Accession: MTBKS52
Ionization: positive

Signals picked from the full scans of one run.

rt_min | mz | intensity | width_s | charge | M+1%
12.63 | 295.875 | 8.1e0 | 4 | - | -
12.63 | 139.026 | 8.1e0 | 3 | - | -
12.64 | 145.958 | 1.4e1 | 4 | - | -
12.64 | 156.983 | 1.2e1 | 4 | - | -
12.64 | 258.880 | 8.8e0 | 6 | - | -
12.64 | 302.135 | 7.9e0 | 4 | - | -
12.65 | 184.983 | 3.8e1 | 6 | - | -
12.66 | 186.967 | 3.3e1 | 3 | - | -
12.66 | 165.987 | 1.9e1 | 8 | - | -
12.66 | 138.974 | 1.5e1 | 4 | - | -
12.66 | 137.963 | 8.1e0 | 3 | - | -
12.66 | 101.015 | 7.6e0 | 3 | - | -
12.67 | 243.875 | 2.2e1 | 4 | - | -
12.68 | 125.968 | 1.3e1 | 5 | - | -
12.73 | 145.951 | 1.6e1 | 5 | - | -
12.73 | 545.344 | 8.1e0 | 3 | - | -
12.73 | 186.976 | 3.3e1 | 4 | - | -
12.73 | 128.953 | 1.8e1 | 5 | - | -
12.74 | 112.966 | 1.1e1 | 7 | - | -
12.75 | 142.992 | 1.4e1 | 13 | - | -
12.75 | 195.986 | 6.1e0 | 6 | - | -
12.78 | 111.989 | 1.1e1 | 5 | - | -
12.79 | 154.972 | 1.8e1 | 4 | - | -
12.79 | 256.907 | 8.1e0 | 6 | - | -
12.81 | 114.017 | 7.1e0 | 11 | - | -
12.81 | 213.888 | 6.1e0 | 6 | - | -
12.82 | 125.968 | 1.4e1 | 6 | - | -
12.82 | 163.981 | 7.1e0 | 4 | - | -
12.83 | 165.986 | 1.9e1 | 6 | - | -
12.83 | 207.013 | 5.1e0 | 4 | - | -
12.84 | 113.019 | 2.4e1 | 13 | - | -
12.84 | 101.071 | 1.4e1 | 4 | - | -
12.84 | 301.115 | 6.3e0 | 5 | - | -
12.84 | 112.674 | 6.1e0 | 4 | - | -
12.84 | 185.978 | 5.1e0 | 5 | - | -
12.85 | 243.878 | 2.4e1 | 10 | - | -
12.86 | 113.016 | 2.6e1 | 7 | - | -
12.86 | 366.338 | 6.1e0 | 2 | - | -
12.87 | 143.961 | 4.1e1 | 11 | - | -
12.87 | 110.021 | 2.9e1 | 39 | - | -
